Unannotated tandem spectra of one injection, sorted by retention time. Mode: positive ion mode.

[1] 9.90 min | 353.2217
91.055 17
93.068 13
105.072 13
107.084 16
135.115 12
145.101 42
149.063 12
189.087 12
191.108 100
192.111 25

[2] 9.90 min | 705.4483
173.091 3
191.107 16
209.117 100
210.118 11
317.214 22
318.209 7
335.220 34
336.233 7
353.228 5
526.239 3

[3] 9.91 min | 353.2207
91.056 21
95.084 24
107.086 16
119.085 16
135.043 12
145.104 41
147.080 20
191.106 100
192.109 14
301.173 11

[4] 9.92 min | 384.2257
91.055 7
135.112 9
145.101 17
191.107 100
209.121 24
223.135 14
241.146 11
285.188 17
303.187 8
331.188 10

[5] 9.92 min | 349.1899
95.088 23
105.071 34
131.084 20
135.046 19
135.117 28
143.088 24
145.103 60
147.080 43
189.086 27
191.107 100

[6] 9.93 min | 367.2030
95.086 21
105.069 29
145.101 26
151.077 14
163.110 13
177.125 21
191.107 100
209.114 14
223.133 22
285.185 14

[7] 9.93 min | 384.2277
145.100 11
191.106 100
192.110 9
209.116 19
223.133 11
241.142 8
285.180 12
303.196 9
313.181 10
331.191 12

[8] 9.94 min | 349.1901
91.055 26
95.085 48
105.068 61
107.086 36
135.120 33
145.102 56
147.079 55
161.096 36
177.126 29
191.107 100

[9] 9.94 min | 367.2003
91.055 12
105.070 18
135.116 17
145.100 17
163.110 8
177.127 14
191.108 100
192.110 12
223.134 12
285.184 11

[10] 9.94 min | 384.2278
145.102 16
191.106 100
192.112 11
209.117 27
223.135 14
241.143 16
285.184 20
303.192 12
313.180 11
331.186 12

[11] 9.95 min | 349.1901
91.052 32
95.085 34
105.069 30
145.101 84
147.080 45
161.096 49
163.109 38
177.127 33
189.092 29
191.107 100

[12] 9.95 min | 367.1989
91.053 12
105.069 16
135.115 16
145.099 27
147.079 11
161.092 12
163.111 15
177.125 15
191.107 100
285.185 15

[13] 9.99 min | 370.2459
127.076 85
143.083 14
171.117 12
189.126 26
191.108 32
207.140 21
217.120 21
235.133 100
236.132 14
253.143 12

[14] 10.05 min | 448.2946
91.055 9
121.080 5
135.044 8
145.103 13
163.113 9
173.095 11
191.105 100
192.110 11
240.197 15
448.297 17

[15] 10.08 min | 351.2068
95.088 23
105.069 46
107.086 24
145.101 42
147.082 29
147.118 23
161.098 25
175.111 21
191.105 100
297.181 24

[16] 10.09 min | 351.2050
91.054 40
95.086 21
105.071 30
135.115 22
145.101 40
147.113 24
159.111 20
175.110 20
183.116 21
191.107 100

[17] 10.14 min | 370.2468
111.079 20
127.078 100
171.116 25
189.124 23
191.115 20
207.138 52
235.132 79
236.136 22
253.147 19
299.194 15

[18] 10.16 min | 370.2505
105.068 16
127.076 100
143.081 14
161.096 18
171.120 15
189.126 22
207.139 33
217.129 17
235.132 74
236.139 14

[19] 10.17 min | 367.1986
105.070 27
127.076 32
131.085 18
135.116 20
145.099 37
151.075 24
177.125 21
191.109 100
192.112 16
235.130 28

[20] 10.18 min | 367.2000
95.084 13
105.070 25
135.117 14
145.100 31
173.092 18
177.128 19
191.106 100
192.110 13
223.130 16
285.186 14

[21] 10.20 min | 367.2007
95.085 11
105.071 24
107.085 11
145.102 25
151.076 13
163.112 12
177.127 13
191.107 100
223.132 21
241.144 11

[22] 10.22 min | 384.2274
145.100 19
177.127 16
191.107 100
209.117 29
223.132 40
241.142 23
285.185 24
303.191 14
313.181 16
331.193 25

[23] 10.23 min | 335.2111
93.071 22
105.069 24
109.099 39
127.113 27
133.100 29
143.089 19
147.081 100
149.097 23
161.096 28
185.130 20

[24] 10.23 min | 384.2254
91.055 12
95.085 12
145.101 17
177.131 12
191.108 100
209.122 15
223.132 24
241.142 19
285.184 24
303.194 15

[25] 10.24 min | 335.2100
71.050 15
81.068 18
91.054 17
93.068 18
105.070 21
107.084 26
127.112 34
145.101 20
147.081 100
203.144 17

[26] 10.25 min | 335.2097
95.084 23
99.080 15
105.068 19
107.085 20
119.086 19
127.111 36
131.085 18
133.101 19
147.080 100
161.094 21

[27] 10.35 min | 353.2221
81.070 20
91.055 15
95.088 15
107.085 16
109.103 21
145.106 25
147.081 25
163.113 22
191.107 100
192.110 16

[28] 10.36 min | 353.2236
91.053 33
105.068 33
109.100 35
145.100 58
147.079 34
147.116 19
175.116 19
191.108 100
192.109 25
193.119 19

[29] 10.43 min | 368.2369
91.054 17
145.097 20
147.117 10
163.114 11
173.099 12
191.108 100
192.111 18
207.134 9
209.115 8
297.181 8

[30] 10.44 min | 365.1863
91.053 20
105.071 25
145.099 29
147.080 19
147.119 17
151.075 19
161.099 17
163.110 29
191.105 100
221.115 23

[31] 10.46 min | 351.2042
91.054 18
95.083 18
105.069 19
121.100 14
133.099 18
145.102 44
161.098 14
163.112 15
191.107 100
207.124 15

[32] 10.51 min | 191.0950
77.038 21
79.055 38
91.054 100
93.069 28
105.070 42
117.072 46
119.086 23
130.077 26
135.044 63
145.101 66

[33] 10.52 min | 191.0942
77.037 19
79.055 25
91.053 100
93.071 23
105.069 52
107.049 23
117.071 35
119.084 19
135.045 51
145.103 62

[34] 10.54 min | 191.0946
67.052 21
79.054 39
91.053 100
93.068 36
105.069 68
117.067 71
119.085 21
135.044 84
145.098 78
147.080 22

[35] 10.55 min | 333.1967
91.055 30
105.069 30
107.085 30
133.100 23
145.101 100
147.080 36
161.095 40
163.115 22
173.098 21
191.108 85

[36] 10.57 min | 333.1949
91.054 22
105.070 19
133.102 18
145.100 100
147.081 24
161.095 24
163.115 23
173.096 19
189.089 17
191.107 74

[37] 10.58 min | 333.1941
91.054 33
93.070 18
105.070 34
133.102 22
145.101 100
147.081 27
161.096 25
163.111 19
173.098 20
191.107 78

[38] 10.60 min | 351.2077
105.068 26
107.089 13
133.101 25
145.099 55
147.080 23
149.096 16
163.110 19
191.107 100
192.107 16
269.191 16

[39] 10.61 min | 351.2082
91.057 32
105.068 28
121.101 19
131.085 22
133.099 40
135.042 19
145.100 40
147.080 25
191.105 100
207.135 19

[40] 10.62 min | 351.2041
91.055 20
93.070 19
105.071 25
131.085 15
145.100 48
147.112 20
161.094 15
163.110 23
191.108 100
297.188 21

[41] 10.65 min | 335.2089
81.070 16
91.053 26
105.068 23
109.101 22
133.102 16
145.101 100
147.080 17
173.096 21
191.106 85
209.153 16

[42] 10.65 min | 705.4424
191.107 8
192.110 5
209.117 99
210.120 12
299.201 5
317.210 40
318.214 10
335.221 100
336.224 18
353.228 11

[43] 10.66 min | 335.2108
91.055 29
95.086 31
105.069 28
107.086 21
109.101 23
145.101 100
147.078 23
173.095 27
191.107 92
299.198 21

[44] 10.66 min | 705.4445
191.105 17
209.116 92
210.119 22
299.197 5
317.213 46
318.214 9
335.222 100
336.226 23
353.230 13
354.236 5

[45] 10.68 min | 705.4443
191.107 14
209.116 100
210.121 11
299.203 8
300.193 3
317.212 44
318.212 9
335.221 85
336.220 19
353.229 8

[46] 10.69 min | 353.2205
105.069 12
107.086 21
135.119 14
145.103 46
147.079 31
161.096 11
173.095 16
191.106 100
209.149 15
299.201 19

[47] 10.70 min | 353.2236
91.057 15
105.067 14
107.085 17
133.100 16
145.103 40
147.115 13
163.109 21
173.098 13
191.106 100
192.113 20

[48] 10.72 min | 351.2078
91.055 24
105.069 22
109.100 17
121.099 18
133.099 22
135.041 15
145.102 47
147.118 15
163.108 16
191.106 100

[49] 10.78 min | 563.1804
105.035 25
121.064 20
131.049 100
132.051 15
149.062 41
249.074 22
267.090 10
275.088 11
279.104 10
293.100 13

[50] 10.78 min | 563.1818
105.034 28
121.062 10
127.038 7
131.049 100
149.060 30
249.078 17
250.068 7
267.082 12
275.095 8
293.104 9

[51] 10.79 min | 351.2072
91.053 68
105.069 57
107.087 31
119.085 26
135.044 87
145.099 37
147.117 36
175.112 64
191.108 100
193.119 25

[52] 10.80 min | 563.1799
105.033 25
121.066 14
131.047 100
132.050 10
149.060 26
249.076 25
275.096 15
279.105 7
293.098 14
293.133 11

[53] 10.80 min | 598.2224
103.053 8
105.027 17
131.049 100
149.061 35
253.099 14
267.094 9
275.091 15
277.205 7
279.102 19
293.106 30

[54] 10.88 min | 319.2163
69.070 35
91.052 17
105.071 19
107.085 14
111.117 100
112.119 12
119.082 18
139.112 13
145.100 18
147.081 24

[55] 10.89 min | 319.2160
69.070 24
107.085 8
109.101 9
111.116 100
112.123 9
119.085 10
135.116 10
139.112 9
145.101 9
147.080 22

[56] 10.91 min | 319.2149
69.070 22
91.053 7
105.068 8
111.117 100
112.121 7
119.086 8
131.084 9
135.115 9
145.101 9
147.080 25

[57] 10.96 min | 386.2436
85.062 18
105.069 20
127.075 93
155.106 18
189.126 35
191.105 29
207.136 30
209.152 19
235.133 100
317.207 18

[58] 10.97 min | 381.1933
105.071 13
107.090 8
117.072 8
127.112 9
133.106 8
145.100 11
155.103 9
159.117 8
201.162 100
331.187 9

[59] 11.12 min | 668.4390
426.202 100
428.163 98

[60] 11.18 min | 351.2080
91.055 17
105.071 12
133.101 21
135.046 16
145.100 49
161.092 13
163.112 14
173.096 12
191.107 100
207.139 16

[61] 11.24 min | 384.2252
91.054 9
133.099 5
135.045 6
145.099 18
163.114 10
173.095 8
191.105 100
192.114 12
207.136 7
209.121 11

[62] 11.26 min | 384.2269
91.055 13
135.042 6
145.101 24
147.115 5
163.110 10
173.097 8
189.090 6
191.106 100
192.108 24
209.115 12

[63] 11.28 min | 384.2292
91.057 6
145.101 20
149.063 6
161.092 4
163.110 12
173.099 8
191.107 100
192.109 19
209.119 6
315.192 4

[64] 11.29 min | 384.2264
91.054 16
135.043 6
145.102 25
147.084 5
161.095 5
163.111 9
173.093 9
191.107 100
192.110 18
209.116 16

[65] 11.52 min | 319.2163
71.047 28
79.053 31
81.068 43
91.053 37
93.070 35
105.070 56
125.061 35
133.100 100
135.119 27
187.149 40

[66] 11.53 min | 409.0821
77.038 5
95.050 5
105.033 100
106.036 6
153.017 16
259.061 17
260.080 2
287.050 8
288.058 3
311.150 3

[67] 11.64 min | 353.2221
91.054 30
105.072 28
127.112 44
135.045 60
147.081 100
155.106 32
175.110 61
185.133 25
191.104 30
289.213 31

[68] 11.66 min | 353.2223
91.054 23
105.070 22
119.085 19
127.114 42
135.045 39
147.080 100
155.109 27
175.112 49
185.131 24
203.145 21

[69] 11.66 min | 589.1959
127.040 6
131.047 100
132.053 14
149.057 38
150.062 5
275.084 7
279.092 5
293.101 9
293.132 11
294.108 6

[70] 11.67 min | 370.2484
127.112 58
147.081 100
155.106 75
185.130 27
203.142 34
271.211 46
289.218 82
299.200 29
317.209 78
335.225 25

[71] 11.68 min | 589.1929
77.035 5
97.025 4
131.049 100
132.090 4
149.059 20
175.160 6
268.108 4
275.107 12
279.107 8
293.103 13

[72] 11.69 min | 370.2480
127.110 87
147.081 85
155.106 65
185.134 28
203.143 40
271.208 48
289.215 100
299.191 32
317.211 71
335.221 25

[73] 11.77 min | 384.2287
91.053 21
105.067 11
135.046 14
135.119 9
145.099 57
149.055 9
163.115 12
173.097 10
191.108 100
192.110 13

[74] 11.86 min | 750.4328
83.051 7
191.108 70
192.110 10
209.117 39
249.143 23
250.154 7
273.152 8
367.221 7
384.238 100
385.235 24

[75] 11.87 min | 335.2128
71.050 16
93.071 22
99.080 17
105.069 16
119.083 28
127.112 29
131.086 17
145.098 16
147.079 100
155.107 16

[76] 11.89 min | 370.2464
127.111 74
135.117 25
147.081 88
155.107 72
183.137 24
203.141 32
271.208 44
289.215 100
317.210 54
335.220 24

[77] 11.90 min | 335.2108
71.049 15
99.083 14
105.069 16
119.086 16
127.111 38
147.080 100
155.109 14
173.134 12
185.132 14
203.141 17

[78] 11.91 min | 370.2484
127.113 92
131.084 29
147.081 97
155.108 64
173.130 25
203.142 40
271.208 33
289.215 100
299.203 35
317.206 46

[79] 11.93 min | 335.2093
71.048 21
91.054 17
105.069 33
127.110 49
131.089 18
133.100 15
145.099 22
147.081 100
155.107 22
185.132 15

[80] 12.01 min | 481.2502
105.067 12
107.085 8
121.062 9
133.100 33
145.116 9
147.044 100
148.048 15
191.106 11
273.223 8
299.201 17

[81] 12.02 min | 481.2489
69.065 8
95.084 8
109.100 7
133.102 18
147.043 100
147.114 12
148.056 9
175.142 8
191.105 6
299.199 6

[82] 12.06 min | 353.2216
93.070 20
105.068 28
127.111 47
147.080 100
155.106 36
185.132 19
203.141 29
271.204 21
289.217 22
299.193 17

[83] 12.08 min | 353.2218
105.069 17
127.112 49
147.079 100
155.107 40
185.131 25
191.104 14
191.143 13
203.143 28
289.213 17
299.197 20

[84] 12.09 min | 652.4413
85.118 76
125.055 100
145.933 76
205.172 73
334.226 72
336.347 65
444.393 62
457.308 85
617.375 63
650.422 77

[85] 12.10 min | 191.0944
79.054 27
91.054 100
93.070 42
105.069 60
117.068 34
119.085 33
130.076 23
135.046 49
145.101 51
147.078 22

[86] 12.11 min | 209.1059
79.054 32
91.055 83
93.070 37
105.069 66
117.070 31
119.084 28
130.078 22
135.043 75
145.102 100
149.061 21

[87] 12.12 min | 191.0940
79.054 31
91.054 100
93.070 29
105.070 77
107.049 18
117.070 51
119.087 22
135.044 58
145.100 62
147.080 25

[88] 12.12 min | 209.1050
79.056 31
81.069 26
91.055 64
93.069 36
105.070 49
117.071 25
119.085 22
130.076 18
135.044 51
145.101 100

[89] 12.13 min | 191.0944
77.037 24
79.053 48
91.054 100
93.069 37
105.071 61
107.049 26
117.071 52
130.077 26
135.044 71
145.101 74

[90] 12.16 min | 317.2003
91.054 19
93.070 22
107.087 16
109.101 100
119.086 22
133.102 27
135.116 20
145.102 27
147.081 34
161.096 26

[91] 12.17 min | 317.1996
67.054 12
93.069 14
105.069 14
109.101 100
119.086 13
133.101 19
145.102 24
147.081 30
147.115 12
161.096 16

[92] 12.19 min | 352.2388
93.070 19
105.069 28
109.101 27
133.101 17
145.103 35
147.079 23
147.116 19
161.096 19
191.107 100
299.198 17

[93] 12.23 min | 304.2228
69.070 15
91.056 13
93.069 30
105.070 16
107.084 13
111.116 26
133.101 14
135.117 19
149.095 100
159.118 14

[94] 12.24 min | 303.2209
69.069 29
91.055 16
93.071 21
105.073 16
107.085 14
111.115 27
131.087 15
135.117 22
149.096 100
150.099 13

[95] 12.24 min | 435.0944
103.055 11
104.060 5
104.134 3
131.050 100
132.052 11
150.074 3
153.017 2
259.069 3
271.047 3
289.087 3

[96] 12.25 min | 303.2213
69.070 19
79.056 14
91.055 19
93.071 26
105.069 14
107.084 16
109.103 17
111.118 27
135.116 27
149.098 100

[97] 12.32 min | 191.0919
77.038 20
79.054 51
91.054 99
93.070 35
105.069 100
117.071 52
119.087 29
130.076 30
135.045 65
145.101 76

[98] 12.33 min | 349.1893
91.053 24
95.087 33
105.071 27
107.085 20
119.083 20
133.099 23
145.101 43
147.078 23
163.113 23
191.109 100

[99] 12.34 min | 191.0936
79.055 33
81.069 21
91.054 100
93.069 29
105.070 90
107.046 20
117.070 51
130.077 27
135.044 61
145.102 72

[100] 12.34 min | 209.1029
67.055 28
79.053 29
81.071 26
91.055 59
93.070 29
105.071 55
117.070 29
119.084 31
135.044 60
145.101 100

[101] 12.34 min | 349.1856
91.053 34
105.068 29
133.099 23
145.100 48
147.081 17
163.108 17
173.094 14
183.114 15
191.108 100
209.118 17

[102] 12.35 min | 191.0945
79.054 27
91.054 100
93.070 32
105.070 62
117.069 70
119.085 31
130.078 31
135.043 72
145.100 65
147.079 27

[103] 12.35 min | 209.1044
79.054 34
81.071 22
91.054 73
93.070 30
105.070 52
107.084 18
117.069 24
119.085 25
135.045 54
145.101 100

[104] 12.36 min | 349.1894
79.054 15
81.073 14
91.054 21
105.070 32
145.100 44
147.080 14
161.097 21
173.093 13
183.117 19
191.106 100

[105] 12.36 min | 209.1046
67.054 24
79.054 32
91.054 80
93.070 50
105.069 57
107.084 21
117.070 30
119.085 28
135.045 65
145.102 100

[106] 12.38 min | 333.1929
81.069 30
91.054 34
93.070 53
105.069 40
107.086 43
109.103 32
119.084 27
135.116 28
145.102 63
191.107 100

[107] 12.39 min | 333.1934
79.052 61
81.070 36
91.054 59
93.069 37
105.069 84
107.085 67
119.085 38
133.100 53
145.100 89
191.106 100

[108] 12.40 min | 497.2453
105.069 17
145.102 27
147.043 67
163.110 23
191.108 100
192.108 17
209.119 14
269.190 28
297.185 28
315.200 49

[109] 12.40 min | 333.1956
79.054 52
81.070 52
91.053 57
93.070 74
105.070 91
107.086 97
119.085 48
133.101 46
145.102 100
191.106 99

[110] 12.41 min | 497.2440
105.069 16
145.102 19
147.043 41
147.117 12
163.113 17
191.107 100
209.117 18
269.186 14
297.183 22
315.199 31

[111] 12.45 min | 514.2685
135.118 14
145.105 18
147.117 20
163.111 17
257.156 14
269.184 35
297.187 29
315.195 100
316.195 13
333.201 15

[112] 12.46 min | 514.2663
105.071 23
107.084 14
147.042 15
147.115 19
191.111 15
269.191 41
297.186 37
315.195 100
316.201 22
333.205 23

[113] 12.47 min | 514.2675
105.067 22
145.100 19
147.118 27
163.109 24
191.111 20
269.189 36
297.190 29
315.195 100
316.203 23
333.205 18

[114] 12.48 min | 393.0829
77.038 12
105.035 100
106.038 16
133.096 6
149.053 6
153.016 9
215.067 5
243.064 19
271.053 8
376.255 9

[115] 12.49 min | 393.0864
77.040 13
105.034 100
106.035 8
117.069 2
149.027 5
153.017 10
215.075 7
243.070 7
244.066 3
271.064 6

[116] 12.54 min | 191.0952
77.039 20
79.055 31
91.053 100
93.069 19
105.070 49
117.071 63
130.077 23
135.044 49
145.101 61
147.079 22

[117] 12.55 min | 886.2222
131.049 100
132.049 6
435.106 91
436.104 20
436.274 3
437.114 6
521.847 3

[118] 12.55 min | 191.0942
79.053 46
91.054 100
93.069 30
105.070 78
107.048 28
117.070 52
119.086 25
130.077 38
135.043 78
145.101 61

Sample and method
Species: Eremophila aureivisca
Instrument: micrOTOF-Q II
Study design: Leaf extracts of 291 species and subspecies of the plant tribe Myoporeae, mainly Eremophila, were profiled by untargeted LC-MS/MS to build a molecular network of chemical diversity. Samples are grouped by phylogenetic clade, leaf traits, pollination, distribution and traditional use. Pooled QC samples are included.
Setting: eremean
Phylogenetic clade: h
Material: leaf extract
Dataset: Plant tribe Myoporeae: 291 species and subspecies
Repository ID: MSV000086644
